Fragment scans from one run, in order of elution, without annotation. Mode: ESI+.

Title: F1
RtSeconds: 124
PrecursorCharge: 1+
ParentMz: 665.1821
         m/z         Int.
=========================
     81.0337         3.84
     85.0285         2.80
     97.0283         2.53
    109.0284        13.92
    127.0390         5.36
    162.0550       100.00
    163.0586        10.22
    190.0499        38.75
    191.0532         5.10
    208.0605        25.83
    209.0639         2.97
    262.0706         2.69
    270.0759         6.65
    298.0711         2.59
    316.0815         8.03
    334.0920         5.63
    352.1030         3.02
    478.1337         2.71
//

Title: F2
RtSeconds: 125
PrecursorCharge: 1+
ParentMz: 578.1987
         m/z         Int.
=========================
    130.0651         4.54
    138.0549         3.22
    140.0706         7.72
    145.0760         3.92
    150.0549         3.97
    157.0761        26.83
    158.0798         3.02
    203.0815       100.00
    204.0850        14.23
    214.0710         7.43
    267.1121         2.37
    307.1072         2.01
    325.1180        12.02
    326.1217         2.82
    342.1450        26.54
    343.1480         6.96
    578.1978         4.08
//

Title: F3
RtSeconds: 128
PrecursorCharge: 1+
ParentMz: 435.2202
         m/z         Int.
=========================
    120.0807         1.95
    273.1668        10.51
    274.1701         1.56
    435.2200       100.00
//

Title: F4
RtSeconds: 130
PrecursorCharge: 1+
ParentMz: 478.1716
         m/z         Int.
=========================
     86.0966         2.15
    105.0699        13.02
    109.0285         3.30
    115.0542         2.59
    124.0394         2.01
    133.0648        26.17
    134.0681         2.89
    137.0597         3.00
    147.0438         2.31
    161.0598       100.00
    162.0535         4.26
    162.0634         8.88
    193.0859        55.03
    194.0891         7.90
    268.0815         3.27
    349.1433         2.88
    447.3471         3.13
//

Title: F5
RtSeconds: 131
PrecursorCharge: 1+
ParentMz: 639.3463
         m/z         Int.
=========================
    110.0713       100.00
    111.0746         5.23
    147.0441        13.01
    177.0545         4.87
    179.0924         6.27
    197.1033        13.43
    223.1554         4.68
    225.0982         6.02
    292.1404         6.64
    310.1501        18.12
    320.1348        13.88
    338.1455        57.47
    339.1489        11.64
    423.2369         5.56
    451.2298        30.08
    452.2325         9.05
    550.2976        12.45
    639.3461         7.14
//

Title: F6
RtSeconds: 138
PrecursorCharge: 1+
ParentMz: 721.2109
         m/z         Int.
=========================
     81.0337         2.89
     85.0286         2.05
    109.0285        10.94
    127.0390         6.71
    151.0391         3.15
    162.0551       100.00
    163.0585        11.99
    190.0499        43.58
    191.0533         5.89
    208.0605        29.17
    209.0637         4.07
    262.0706         2.22
    270.0759         5.71
    298.0703         2.62
    316.0814         9.31
    334.0916         8.40
    352.1029         4.64
    478.1334         2.22
//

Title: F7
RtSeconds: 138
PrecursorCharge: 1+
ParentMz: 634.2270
         m/z         Int.
=========================
     85.0286         2.43
     93.0336        10.92
    106.0414         6.04
    121.0286         2.42
    121.0648        13.59
    125.0598         6.82
    147.0440         2.80
    149.0598        35.03
    150.0637         4.11
    153.0910        12.19
    177.0547        34.55
    178.0582         3.33
    181.0859        26.46
    182.0927         3.70
    198.0526         9.52
    209.0809       100.00
    210.0844        15.33
    216.0633        24.12
//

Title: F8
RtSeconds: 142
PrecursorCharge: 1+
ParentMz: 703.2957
         m/z         Int.
=========================
    109.0285         3.00
    121.0284         2.69
    124.0395         3.95
    127.0391         2.87
    146.0601         3.78
    162.0550        21.29
    167.0705         4.25
    173.0604         2.36
    190.0525         6.70
    203.0526        11.00
    205.0858         3.25
    208.0607         5.72
    217.0892         2.58
    268.0811         3.94
    363.1417       100.00
    364.1450        21.81
    364.2276         2.73
    383.1501         3.58
//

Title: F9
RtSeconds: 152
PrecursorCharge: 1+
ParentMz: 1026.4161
         m/z         Int.
=========================
     97.0293         4.29
    121.0296         4.16
    127.0401         3.04
    147.0442        17.19
    162.0553         8.87
    177.0571         4.02
    204.1019        10.18
    207.0658         7.96
    292.2014         6.64
    438.2377         9.25
    460.1598         4.60
    460.2205       100.00
    461.2234        28.69
    468.2582         3.64
    589.1027         2.11
    589.1891        38.28
    590.1915        12.47
//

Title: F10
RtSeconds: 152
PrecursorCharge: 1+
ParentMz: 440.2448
         m/z         Int.
=========================
    119.0491         7.90
    147.0440       100.00
    148.0473        61.62
    149.0495         8.91
    203.1177         7.54
    204.1020        87.60
    205.1053        85.69
    206.1077        15.62
    221.1283        10.63
    222.1319        10.58
    275.1745        10.17
    275.1964         6.56
    276.1771        21.61
    292.2012        35.77
    293.2044        71.97
    294.2070        17.18
    422.2149         5.80
    440.2443        27.61
//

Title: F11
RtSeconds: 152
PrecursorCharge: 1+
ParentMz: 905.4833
         m/z         Int.
=========================
    145.0285         7.33
    147.0440        62.26
    177.0547        43.65
    203.1176         9.36
    204.1020       100.00
    205.1053        11.84
    221.1286        15.72
    234.1124        35.94
    274.1909        14.81
    275.1743        25.61
    292.2014        90.48
    293.2046        16.24
    305.1832         8.06
    322.2122        31.15
    438.2388        97.31
    439.2422        28.96
    468.2492        96.04
    469.2524        32.20
//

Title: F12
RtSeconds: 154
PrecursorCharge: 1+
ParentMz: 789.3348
         m/z         Int.
=========================
    119.0491         7.11
    147.0440       100.00
    148.0474         9.79
    162.0549        29.59
    163.0584         2.80
    190.0498         8.44
    203.1177         6.04
    204.1019        40.94
    205.1053         5.95
    208.0601         3.82
    218.1176         3.74
    274.1909         6.35
    275.1732         4.47
    292.2014        13.13
    438.2387         7.88
    439.2417         2.82
    643.2972         3.70
    789.3343        23.03
//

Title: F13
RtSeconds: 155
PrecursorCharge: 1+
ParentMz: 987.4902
         m/z         Int.
=========================
    109.0293         2.01
    121.0298         2.33
    147.0439         3.86
    162.0552         5.94
    177.0546         6.44
    190.0526         2.35
    207.0656         3.96
    209.0843         5.37
    344.1999         2.18
    490.1335         3.45
    490.1646         3.71
    490.2310       100.00
    491.2342        27.42
    520.1308         2.42
    520.1672         3.11
    520.2418        89.99
    521.2455        28.93
    522.2486         3.69
//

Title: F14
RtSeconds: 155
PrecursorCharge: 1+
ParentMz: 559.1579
         m/z         Int.
=========================
     81.0337         3.83
     85.0286         3.04
     86.0966         4.58
     97.0286         3.31
    109.0285        10.49
    127.0391         8.54
    140.0703         2.56
    147.0441         4.15
    162.0551       100.00
    163.0588        10.53
    177.0548         9.91
    190.0499        35.42
    191.0556         4.27
    203.0845         5.60
    208.0606        25.76
    209.0643         3.36
    334.0913         3.18
    447.3463         2.80
//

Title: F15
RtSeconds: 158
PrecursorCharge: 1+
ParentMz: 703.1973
         m/z         Int.
=========================
     81.0337         2.44
    109.0285         8.70
    127.0391         5.09
    147.0440         2.19
    162.0550       100.00
    163.0585        10.61
    190.0498        37.57
    191.0536         3.92
    205.0471         4.35
    208.0605        24.07
    209.0637         2.69
    262.0710         3.20
    270.0755         5.98
    298.0701         3.14
    316.0813         7.25
    334.0918         6.56
    352.1037         3.55
//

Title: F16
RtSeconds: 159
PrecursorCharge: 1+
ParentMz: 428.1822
         m/z         Int.
=========================
     84.0809         2.32
     85.0285         2.22
     86.0965         9.71
     98.0600         3.86
     99.0679        12.55
    112.0758         4.44
    120.0808         4.89
    147.0441         3.92
    177.0544         2.46
    181.1336       100.00
    182.1370         7.68
    216.1236         2.08
    364.2181         2.34
    410.1718         9.41
    411.1763         2.11
    428.1815        63.57
//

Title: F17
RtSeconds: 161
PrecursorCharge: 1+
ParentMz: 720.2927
         m/z         Int.
=========================
     85.0293         3.92
    109.0285         7.35
    121.0299         3.58
    127.0389         9.59
    140.0682       100.00
    141.0733         3.71
    146.0620         3.76
    147.0440        35.55
    148.0490         5.15
    162.0550        18.19
    175.0394         6.00
    177.0548         7.85
    190.0497         6.44
    204.1022        17.68
    207.0655        13.37
    208.0640         3.80
    231.1406         3.75
    574.2844         3.76
//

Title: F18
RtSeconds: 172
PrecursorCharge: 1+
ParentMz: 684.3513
         m/z         Int.
=========================
     91.0543         2.17
    119.0492         5.98
    131.0491         2.45
    147.0441       100.00
    148.0475        10.99
    162.0551         4.07
    177.0547         2.25
    203.1178         7.51
    204.1021        36.77
    205.1053         5.65
    218.1178         3.82
    274.1910         6.04
    275.1711         2.17
    292.2014         8.15
    438.2384         3.97
    538.3120         5.49
    539.3155         2.11
    684.3495        30.40
//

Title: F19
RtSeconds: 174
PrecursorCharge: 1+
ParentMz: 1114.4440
         m/z         Int.
=========================
     91.0550         4.56
    109.0296         4.87
    119.0491        12.18
    127.0403         3.91
    145.0283        10.27
    147.0441       100.00
    148.0479         7.23
    162.0549        12.33
    175.0413         4.43
    177.0547        46.95
    178.0606         4.25
    190.0500         5.89
    203.1177         5.22
    204.1022        33.01
    205.1076         3.81
    207.0649        11.99
    776.3395         5.08
   1114.4557         4.99
//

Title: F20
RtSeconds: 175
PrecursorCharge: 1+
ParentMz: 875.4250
         m/z         Int.
=========================
    109.0285         7.11
    119.0492        11.94
    127.0394         6.09
    145.0283        13.31
    146.0602         6.10
    147.0441       100.00
    148.0476        10.69
    161.0596         8.01
    162.0548        20.72
    175.0390        16.59
    177.0547        79.30
    178.0581         7.35
    204.1020        31.74
    205.1082         5.33
    207.0652        60.21
    208.0689         8.01
    234.1124         7.56
    875.4214        14.61
//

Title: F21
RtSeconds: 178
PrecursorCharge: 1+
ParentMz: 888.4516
         m/z         Int.
=========================
     91.0542         3.16
    119.0492         8.14
    146.0602         2.65
    147.0441       100.00
    148.0475         9.36
    162.0550         7.07
    177.0549         3.10
    203.1179         4.28
    204.1021        30.57
    205.1049         3.94
    207.0656         4.13
    218.1177         3.49
    274.1910         4.00
    366.1544         3.70
    436.2449         3.05
    454.2534         3.80
    600.2910         3.11
    888.4493        17.64
//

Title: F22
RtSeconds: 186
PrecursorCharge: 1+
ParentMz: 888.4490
         m/z         Int.
=========================
    109.0297         7.46
    119.0492        10.02
    127.0390         8.12
    131.0507         7.41
    145.0303         9.92
    146.0600        19.18
    147.0441       100.00
    148.0478        10.74
    162.0551        50.15
    163.0605         5.98
    174.0576         6.03
    175.0415        10.36
    177.0548        53.22
    190.0499        21.51
    204.1021        25.59
    207.0654        28.78
    208.0650        10.06
    888.4542        18.03
//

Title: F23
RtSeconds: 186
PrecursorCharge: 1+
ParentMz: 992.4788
         m/z         Int.
=========================
    119.0493         9.44
    146.0602         6.19
    147.0441       100.00
    148.0476         8.69
    162.0573        15.09
    190.0502         5.55
    203.1211         5.21
    204.1021        45.24
    205.1055         6.39
    207.0652         8.39
    213.1275        56.88
    214.1308         8.93
    274.1909         6.82
    366.1548         4.79
    454.2551         6.81
    600.2905         5.39
    974.4637        18.04
    975.4687        12.77
//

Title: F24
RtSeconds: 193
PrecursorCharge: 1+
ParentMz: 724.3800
         m/z         Int.
=========================
     85.0293         5.34
    119.0493         9.03
    127.0405         4.73
    145.0304         4.98
    146.0619         6.37
    147.0441       100.00
    148.0475         8.38
    162.0572        15.23
    177.0571        14.04
    203.1208         4.82
    204.1020        39.79
    207.0649         9.84
    213.1279         6.79
    218.1210         4.78
    274.1955         5.58
    292.2012         7.88
    578.3558         5.53
    724.3821        30.91
//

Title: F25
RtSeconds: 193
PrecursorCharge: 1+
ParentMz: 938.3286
         m/z         Int.
=========================
     81.0343         9.69
    109.0285        24.56
    127.0389        18.76
    145.0303         8.20
    146.0600        75.68
    147.0441        21.86
    162.0550       100.00
    163.0602         8.08
    174.0553        21.55
    175.0412        10.38
    177.0547        28.17
    190.0525        31.71
    192.0683        15.06
    205.0889        11.20
    207.0653        30.91
    208.0637        20.89
    293.2156        12.45
    463.1924         9.82
//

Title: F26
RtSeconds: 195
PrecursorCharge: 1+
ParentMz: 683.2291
         m/z         Int.
=========================
     86.0974         3.98
    109.0296         3.79
    147.0440        19.01
    162.0573        10.27
    163.0413         3.43
    177.0548         7.81
    194.0479         4.46
    204.1045         3.27
    205.0473       100.00
    206.0508        10.97
    207.0664         6.53
    213.1309         4.77
    232.0740         5.56
    245.0786         7.54
    457.1543         3.97
    458.1528        10.39
    459.1687         3.98
    683.2300        27.34
//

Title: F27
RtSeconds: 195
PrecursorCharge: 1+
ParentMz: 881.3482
         m/z         Int.
=========================
    109.0296         3.99
    127.0405         3.54
    145.0302         3.27
    146.0602         9.02
    147.0439         4.85
    162.0549        17.88
    174.0574         4.25
    175.0412         3.82
    177.0547        10.51
    190.0525         5.68
    205.0477         4.25
    207.0652         9.06
    208.0641         2.92
    293.2151         2.59
    463.0909         3.02
    463.1838       100.00
    464.1870        29.79
    465.1985         3.72
//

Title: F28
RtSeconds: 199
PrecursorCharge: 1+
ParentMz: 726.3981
         m/z         Int.
=========================
     91.0542         2.98
    109.1012         2.05
    119.0492         5.85
    147.0441       100.00
    148.0475         9.72
    203.1179         6.97
    204.1020        37.45
    205.1055         4.96
    218.1176         3.45
    274.1912         6.18
    275.1711         2.56
    292.2014         9.26
    438.2389         4.06
    580.3589         5.00
    726.3962        27.73
//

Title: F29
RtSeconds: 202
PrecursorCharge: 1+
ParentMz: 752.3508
         m/z         Int.
=========================
    103.0542         8.00
    131.0492        59.23
    132.0526         6.37
    140.0679         6.90
    146.0601         8.81
    147.0459         8.98
    162.0549        10.35
    163.0755        34.18
    177.0545        13.67
    187.1483         7.35
    205.0473       100.00
    213.1274        51.27
    214.1339         8.50
    231.1379        26.93
    301.0677        33.76
    302.0781         5.94
    375.1896        11.33
    393.2009         5.88
//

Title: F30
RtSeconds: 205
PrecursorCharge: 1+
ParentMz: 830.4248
         m/z         Int.
=========================
    119.0492         7.02
    147.0441       100.00
    148.0475         9.11
    203.1179        10.90
    204.1021        69.09
    205.1056         7.49
    213.1275        75.63
    214.1309        13.16
    218.1180         5.70
    274.1910        11.02
    275.1729         7.52
    292.2015        19.25
    357.1699         4.48
    438.2390        11.90
    666.3754         5.69
    812.4120        46.39
    813.4156        30.15
    814.4199         6.47
//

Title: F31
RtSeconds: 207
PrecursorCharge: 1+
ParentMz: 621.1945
         m/z         Int.
=========================
     86.0973         2.96
    127.0400         3.34
    131.0505         2.51
    136.0772         2.16
    137.0611         2.26
    140.0693         3.25
    145.0297         1.79
    146.0614         2.90
    147.0459        11.38
    148.0492         2.14
    162.0573         6.49
    177.0547        12.63
    190.0518         2.30
    204.1048         2.59
    213.1305         7.81
    402.1707         1.91
    424.1200         5.82
    621.1943       100.00
//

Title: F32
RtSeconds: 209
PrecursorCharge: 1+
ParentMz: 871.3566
         m/z         Int.
=========================
    127.0403         8.28
    137.0617         8.76
    145.0287        19.21
    146.0603        14.94
    147.0444        13.73
    161.0618         9.65
    162.0570        19.46
    167.0727        13.29
    174.0568         7.84
    175.0415        10.37
    177.0547       100.00
    181.0499        22.85
    207.0659        16.56
    208.0640         7.73
    291.1383         9.01
    381.1401        11.94
    397.1359        12.27
    871.3538        87.84
//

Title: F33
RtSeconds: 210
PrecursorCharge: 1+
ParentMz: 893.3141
         m/z         Int.
=========================
    109.0294         4.47
    127.0403         9.97
    145.0302        10.42
    146.0621        17.31
    147.0442        16.74
    162.0573        21.48
    177.0548        44.51
    181.0520        10.15
    205.0473       100.00
    206.0510         5.47
    207.0658        17.76
    213.1297        12.50
    218.0581         8.22
    234.1148         6.24
    249.0765         4.59
    445.1542        10.75
    459.1667         6.69
    893.3218        31.15
//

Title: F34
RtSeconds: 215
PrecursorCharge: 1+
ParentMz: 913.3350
         m/z         Int.
=========================
    106.0272         6.74
    109.0287         5.76
    127.0408         9.86
    146.0619        12.98
    147.0439        19.79
    162.0573        25.63
    174.0560         4.32
    175.0401         4.33
    177.0572        14.56
    190.0520         7.68
    207.0656        17.36
    213.1307         7.82
    242.0791        21.22
    243.0873         3.68
    287.1366        33.86
    463.1833       100.00
    464.1871        31.98
    913.3359        40.31
//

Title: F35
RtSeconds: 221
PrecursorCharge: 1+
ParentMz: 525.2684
         m/z         Int.
=========================
    120.0820         3.80
    147.0461         5.39
    213.1301         3.94
    315.0491        10.31
    316.0627         3.58
    331.0808       100.00
    525.2678        97.22
//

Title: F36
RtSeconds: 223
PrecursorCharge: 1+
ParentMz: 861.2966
         m/z         Int.
=========================
    109.0294         3.27
    127.0408         4.63
    130.0668         7.78
    147.0439         9.97
    162.0571         5.11
    175.0367       100.00
    176.0428         7.37
    177.0545        14.97
    205.0472         8.26
    207.0650        23.86
    439.1429         5.76
    440.1491         3.52
    453.1520        13.88
    454.1637         3.69
    483.1713         3.50
    636.2297         3.66
    637.2313         2.91
    861.2910        29.20
//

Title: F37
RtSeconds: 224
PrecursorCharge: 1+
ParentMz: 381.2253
         m/z         Int.
=========================
     81.0707         2.13
     86.0973         2.61
    109.1022         1.99
    117.0342         4.29
    119.0502         2.75
    137.0492         1.53
    137.0608         4.84
    144.0822         4.39
    145.0303        14.31
    147.0439        16.67
    177.0547        61.57
    178.0606         7.97
    259.0811         1.56
    291.1063         5.30
    337.1582         2.15
    351.0893         1.52
    363.2204         5.75
    381.2247       100.00
//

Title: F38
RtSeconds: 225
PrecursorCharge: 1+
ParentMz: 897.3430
         m/z         Int.
=========================
    106.0263         9.99
    109.0286         3.34
    137.0686         6.52
    147.0440        14.39
    177.0539         2.61
    204.1022         4.82
    228.0626         2.84
    242.0787        17.16
    243.0846         5.40
    256.0944         8.05
    274.1039         3.30
    285.1197         2.64
    287.1360        20.95
    288.1382         2.72
    463.1838       100.00
    464.1871        27.66
    465.1887         3.12
    897.3409        39.31
//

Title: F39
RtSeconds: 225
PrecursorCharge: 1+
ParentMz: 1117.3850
         m/z         Int.
=========================
    109.0295         7.73
    127.0403        15.28
    146.0601        31.01
    147.0453         9.33
    162.0551        52.98
    163.0609         6.54
    175.0408         7.44
    177.0571        29.52
    190.0524        20.84
    205.0472       100.00
    206.0528         7.81
    207.0680        18.01
    213.1308        19.97
    231.0646         7.74
    440.1511        14.88
    457.1548        22.46
    679.2375        87.74
    680.2408        34.96
//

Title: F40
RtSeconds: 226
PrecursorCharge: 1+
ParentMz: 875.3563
         m/z         Int.
=========================
    137.0598        12.79
    145.0285        14.88
    147.0440        11.03
    167.0702        20.15
    177.0547       100.00
    178.0581        12.74
    181.0494         4.56
    189.0916         3.67
    205.0472        65.38
    206.0506         6.53
    291.1335        19.87
    292.1364         4.06
    417.1531         3.69
    439.1868         3.59
    565.2040         5.52
    593.2039         5.83
    650.1995         4.16
    681.3051         6.31
//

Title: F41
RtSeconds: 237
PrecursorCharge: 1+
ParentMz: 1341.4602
         m/z         Int.
=========================
    146.0616         5.58
    147.0460         6.51
    162.0573        21.69
    177.0570        19.08
    190.0517         5.51
    204.0421         4.79
    204.1387         4.08
    205.0474       100.00
    206.0527        10.14
    207.0670        14.25
    231.0672         5.83
    678.2332        13.11
    679.2489        17.20
    769.5773         4.52
    903.3177         9.72
//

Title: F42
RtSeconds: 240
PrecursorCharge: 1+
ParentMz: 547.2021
         m/z         Int.
=========================
     91.0544         4.67
    119.0505        12.70
    147.0440       100.00
    148.0473         9.94
    167.0728         2.50
    177.0570         3.02
    263.1099         3.16
    291.0999         4.70
    308.1072         2.24
    319.1016         3.75
    323.1279         5.74
    336.0998         4.67
    337.1059         4.19
    351.1227        11.76
    352.1348         3.78
    368.1322         2.77
    383.1491        19.03
    384.1530         4.42
//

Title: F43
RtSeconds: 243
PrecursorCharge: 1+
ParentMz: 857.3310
         m/z         Int.
=========================
     91.0552         2.25
    119.0492         6.32
    145.0284         6.70
    147.0441       100.00
    147.0782         2.54
    148.0474        10.84
    177.0546        20.13
    191.0703         3.79
    205.0475         7.12
    211.0786         2.38
    271.0961         2.57
    283.0232         2.13
    323.0908         4.01
    550.1822         5.42
    551.1982         2.26
    681.3009         5.10
    682.3171         2.28
//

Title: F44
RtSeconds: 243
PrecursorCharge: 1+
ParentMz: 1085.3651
         m/z         Int.
=========================
    103.0400         8.80
    127.0404        18.81
    145.0511         6.07
    147.0460         7.51
    162.0564         6.84
    177.0570        16.82
    205.0470       100.00
    207.0681         7.48
    217.0502         5.41
    231.0653         5.70
    232.0707        39.50
    245.0822         8.58
    455.2654         6.40
    457.1461        29.17
    458.1579         7.03
    471.1669        10.92
    647.2083        37.04
    648.2229        21.94
//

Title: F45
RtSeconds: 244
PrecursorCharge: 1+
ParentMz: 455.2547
         m/z         Int.
=========================
    107.0865         1.56
    114.0372         5.70
    116.0179         3.11
    215.0511         4.39
    216.0562         7.30
    224.1106        21.50
    225.1186         3.57
    242.1209        66.36
    243.1239        10.45
    277.2186         1.66
    294.2464         2.92
    299.1453         3.06
    326.2164         2.15
    344.1398        33.47
    345.1451        10.82
    352.2295         9.19
    409.2553         1.78
    455.2573       100.00
//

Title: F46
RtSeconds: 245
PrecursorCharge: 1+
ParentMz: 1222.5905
         m/z         Int.
=========================
     91.0548         5.22
    119.0493        12.93
    147.0441       100.00
    148.0486         5.22
    177.0546        12.84
    203.1205         8.77
    204.1021        39.45
    205.1076         5.94
    207.0684         5.89
    213.1275        88.09
    214.1312        14.60
    231.1405         3.62
    274.1948         3.31
    292.2039         3.52
    357.1728         3.32
    666.3862         6.68
    812.4295         7.36
   1186.6064         5.97
//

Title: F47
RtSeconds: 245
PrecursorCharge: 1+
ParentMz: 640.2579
         m/z         Int.
=========================
    147.0461        11.69
    177.0546        19.58
    201.0211         8.68
    219.0324         8.56
    255.0303        12.62
    268.0648         9.80
    294.0391        12.08
    312.0494        56.25
    330.0667        13.83
    333.1794        11.32
    346.0441         9.83
    351.1843        36.67
    352.1897        10.83
    367.1682         8.48
    369.1957        14.09
    385.1721        22.79
    511.2151        13.92
    640.2579       100.00
//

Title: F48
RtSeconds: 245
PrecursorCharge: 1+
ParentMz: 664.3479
         m/z         Int.
=========================
     76.0218        10.13
     99.0805        12.93
    109.1014         4.39
    119.0857         4.86
    137.0962        10.96
    151.1118        54.83
    152.1154         5.74
    159.1168         4.45
    161.0963         3.83
    162.0220        14.48
    177.1275        12.54
    179.0485        26.71
    233.0589         7.53
    257.1900         4.03
    275.2002        16.88
    307.2262       100.00
    308.0905        23.78
    308.2293        24.28
//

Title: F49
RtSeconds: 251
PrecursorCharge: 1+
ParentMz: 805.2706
         m/z         Int.
=========================
     91.0552         5.09
    119.0491        12.17
    146.9821         9.75
    147.0441       100.00
    148.0494         9.20
    167.0707        13.42
    177.0573         5.92
    181.0496        83.59
    182.0537        10.03
    217.0860        10.60
    233.0812        10.45
    235.0966        14.51
    353.1084         6.74
    365.1034         7.54
    371.1138        11.38
    385.1286        12.47
    397.1282        13.62
    415.1390        18.74
//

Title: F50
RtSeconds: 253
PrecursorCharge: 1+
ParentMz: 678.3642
         m/z         Int.
=========================
     76.0219         7.04
     90.0549         8.58
     99.0805        11.00
    137.0979        11.35
    144.0115         6.79
    147.0441        11.00
    151.1119        51.22
    152.1171         6.16
    176.0378        12.99
    177.1277        10.52
    191.0510         7.53
    193.0644        26.46
    233.0597        10.03
    257.1944         6.11
    275.1995        15.34
    307.2263       100.00
    308.2296        23.62
    322.1061        18.62
//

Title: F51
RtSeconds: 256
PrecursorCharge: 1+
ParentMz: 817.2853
         m/z         Int.
=========================
     86.0971         2.78
    117.0341         3.16
    145.0285        42.21
    146.0330         2.34
    147.0462        11.49
    167.0720         7.64
    173.0614         2.19
    177.0548       100.00
    178.0586        13.54
    181.0495        24.35
    191.0721         2.39
    353.1071         2.25
    401.1314        11.25
    402.1328         2.88
    636.8346         2.10
    817.2937        76.17
//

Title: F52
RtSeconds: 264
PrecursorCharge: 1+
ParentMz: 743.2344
         m/z         Int.
=========================
     91.0547         3.26
    107.0503         5.35
    119.0492        12.17
    147.0441       100.00
    148.0477        10.17
    167.0703        34.67
    177.0569         3.99
    181.0496        23.55
    201.0574         7.26
    233.0811        12.10
    261.0749         6.86
    371.1184         3.18
    387.1445        19.97
    388.1473         6.54
    415.1394        21.53
    416.1485         5.24
    462.1019         4.97
    601.5253         3.95
//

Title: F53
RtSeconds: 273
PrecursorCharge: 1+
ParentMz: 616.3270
         m/z         Int.
=========================
     81.0702         5.76
     95.0856         4.97
    116.0166         4.32
    224.1105         4.66
    231.0434         9.13
    256.1363        28.76
    257.1395         3.89
    277.2156         5.81
    334.2181         3.67
    352.2311         4.61
    358.1558        13.73
    359.1616         4.21
    366.2459         9.41
    384.2569         4.95
    469.2731       100.00
    470.2763        32.54
    471.2726         6.20
    541.2927         8.38
//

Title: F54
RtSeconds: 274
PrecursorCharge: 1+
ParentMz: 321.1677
         m/z         Int.
=========================
     81.0706         6.33
     84.0817         2.44
     93.0706         4.30
     93.1225         2.64
    107.0866         3.84
    109.1020         4.20
    115.1470         2.87
    123.1178         4.69
    173.0972         3.04
    202.1099         3.01
    277.0894         3.93
    321.1676       100.00
//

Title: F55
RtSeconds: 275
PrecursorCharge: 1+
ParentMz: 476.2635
         m/z         Int.
=========================
     81.0337         4.22
    107.0864         2.46
    111.0452         3.04
    129.0564         3.78
    133.0648       100.00
    134.0682        10.51
    151.0775         4.33
    206.1054         3.23
    279.1222        10.28
    297.1328        41.80
    298.1363         7.98
    460.3342         3.68
//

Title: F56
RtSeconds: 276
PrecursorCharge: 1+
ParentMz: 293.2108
         m/z         Int.
=========================
     81.0701        43.60
     91.0543        29.32
     93.0699        53.47
     95.0492        33.08
     95.0855        40.21
     99.0805        46.12
    105.0699        32.10
    107.0491        29.59
    107.0855        40.55
    119.0858        32.28
    133.1012        34.30
    151.1118       100.00
    159.1170        32.54
    161.0965        47.66
    163.1118        53.52
    177.1275        60.60
    275.2001        87.45
    293.2151        70.95
//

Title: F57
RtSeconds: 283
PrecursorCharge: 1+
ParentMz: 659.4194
         m/z         Int.
=========================
     86.0974         5.07
     95.0863         1.62
    109.1023         1.42
    110.0726         1.56
    119.0869         1.30
    147.0462         6.54
    151.1138         5.25
    177.0565         1.87
    181.0518         1.33
    193.0664         1.50
    280.2679         5.73
    292.7630         1.27
    298.2784         2.55
    307.2296         4.19
    316.2841        36.60
    317.2878        15.61
    447.3497         1.59
    659.4132       100.00
//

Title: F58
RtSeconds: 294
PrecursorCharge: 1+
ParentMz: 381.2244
         m/z         Int.
=========================
    165.1276         4.28
    195.0994         2.60
    213.0370        14.26
    265.1412         2.48
    281.1356        19.51
    282.1393         2.84
    283.1152         3.17
    289.2154         5.76
    293.1355        47.51
    294.1387         8.09
    333.2044         2.82
    335.1454         3.22
    340.2823        33.76
    341.2857         8.72
    347.2198         4.61
    349.1981         2.95
    363.2148         6.79
    381.2239       100.00
//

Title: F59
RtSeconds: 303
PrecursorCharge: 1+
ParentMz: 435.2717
         m/z         Int.
=========================
    417.2613       100.00
    418.2646        30.25
    419.2674         4.04
    435.2720        85.45
//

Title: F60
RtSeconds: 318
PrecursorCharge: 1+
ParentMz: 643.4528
         m/z         Int.
=========================
    317.2083        11.22
    349.2350       100.00
    350.2382        23.01
//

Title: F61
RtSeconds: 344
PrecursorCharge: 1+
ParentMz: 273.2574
         m/z         Int.
=========================
     81.0700        68.23
     93.0699        30.86
     95.0856       100.00
    107.0855        50.13
    109.1013        80.29
    119.0856        27.89
    121.1011        68.98
    123.1167        62.41
    135.1185        45.80
    147.1169        26.02
    149.1325        92.57
    161.1325        45.53
    163.1483        44.16
    175.1485        23.18
    177.1641        32.77
    189.1638        32.18
    203.1793        22.35
    217.1951        41.90
//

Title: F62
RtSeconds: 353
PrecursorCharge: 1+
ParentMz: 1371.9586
         m/z         Int.
=========================
    327.0773         6.74
    383.1405        26.20
    384.1442         8.61
    439.2031        66.26
    440.2062        25.34
    495.2656       100.00
    496.2689        45.65
    497.2716         8.07
    551.3284        40.19
    552.3313        21.58
    575.5033        15.03
    607.3907        44.97
    608.3943        26.59
    609.3956         6.04
    663.4537        70.80
    664.4569        48.46
    665.4597        12.16
    709.5037         5.81
//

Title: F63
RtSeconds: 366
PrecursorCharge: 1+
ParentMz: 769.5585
         m/z         Int.
=========================
     95.0855         6.63
    184.0763         6.65
    195.0028        18.10
    242.1539        22.30
    243.1371        13.93
    260.1645        16.89
    270.1485        23.22
    288.1588        40.38
    289.1673         6.96
    298.1486         6.49
    306.1696        23.99
    316.1539        22.52
    334.1646        90.28
    335.1678        17.86
    352.1757       100.00
    353.1792        22.47
    408.2376        26.20
    447.3456         6.18
//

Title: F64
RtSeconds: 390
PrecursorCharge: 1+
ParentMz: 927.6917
         m/z         Int.
=========================
    195.1020         9.92
    225.0460         8.93
    235.1341         9.55
    243.0730         3.61
    299.0664         9.86
    317.2135         7.37
    335.2192        70.31
    336.2279        10.98
    507.3299        20.24
    508.3359         5.89
    547.3630        22.01
    548.3751         9.22
    615.4608        63.53
    616.4622        27.71
    617.4871         7.79
    647.4487        47.85
    648.4510        18.16
    927.6918       100.00
//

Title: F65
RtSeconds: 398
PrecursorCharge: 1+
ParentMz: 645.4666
         m/z         Int.
=========================
    121.0646         4.97
    123.0805         6.35
    139.0753        11.52
    149.0595         6.32
    167.0703        11.90
    169.0865         3.55
    177.0547         4.17
    185.0809        10.65
    195.0651        11.57
    213.0757        91.50
    214.0791        20.23
    231.0863         6.03
    363.2142         6.90
    535.3223         3.20
    545.3810        10.61
    546.3858         3.38
    547.3611         6.52
    645.4692       100.00
//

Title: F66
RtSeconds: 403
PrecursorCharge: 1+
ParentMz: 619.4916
         m/z         Int.
=========================
     81.0690         2.17
     95.0844         2.30
    195.0991        39.45
    196.1025         4.01
    235.1304        28.25
    236.1337         3.44
    307.2257         2.46
    335.2189       100.00
    336.2231        21.34
    339.1907         2.62
    363.2147         3.09
    619.4919        73.14
//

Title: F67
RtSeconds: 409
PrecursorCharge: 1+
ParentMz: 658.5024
         m/z         Int.
=========================
     95.0863         0.80
    182.1567         3.67
    209.0835         0.75
    227.0916         4.52
    269.1048         0.73
    280.1398         1.43
    304.1200         1.81
    322.1321         1.71
    349.2408         2.56
    350.2435         0.84
    379.2505         0.83
    403.1974         2.23
    416.2476         1.71
    434.2513         7.45
    435.2634         1.59
    546.3766        17.24
    547.3802         8.26
    658.5023       100.00
//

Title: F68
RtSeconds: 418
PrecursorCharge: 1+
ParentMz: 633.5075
         m/z         Int.
=========================
     81.0701         1.54
    195.0995         2.02
    235.1310         3.03
    249.1459        18.04
    250.1494         2.82
    277.2159         7.00
    278.2195         1.70
    309.2418         4.03
    335.2187         4.53
    349.2351        61.72
    350.2384        14.89
    351.2431         1.55
    379.2463         1.65
    633.5063       100.00
//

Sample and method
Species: Zea mays
Instrument: Q-Exactive
Preparation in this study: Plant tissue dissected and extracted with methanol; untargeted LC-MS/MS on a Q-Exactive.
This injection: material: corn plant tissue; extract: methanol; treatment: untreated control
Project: Corn-Bacillus Interaction V
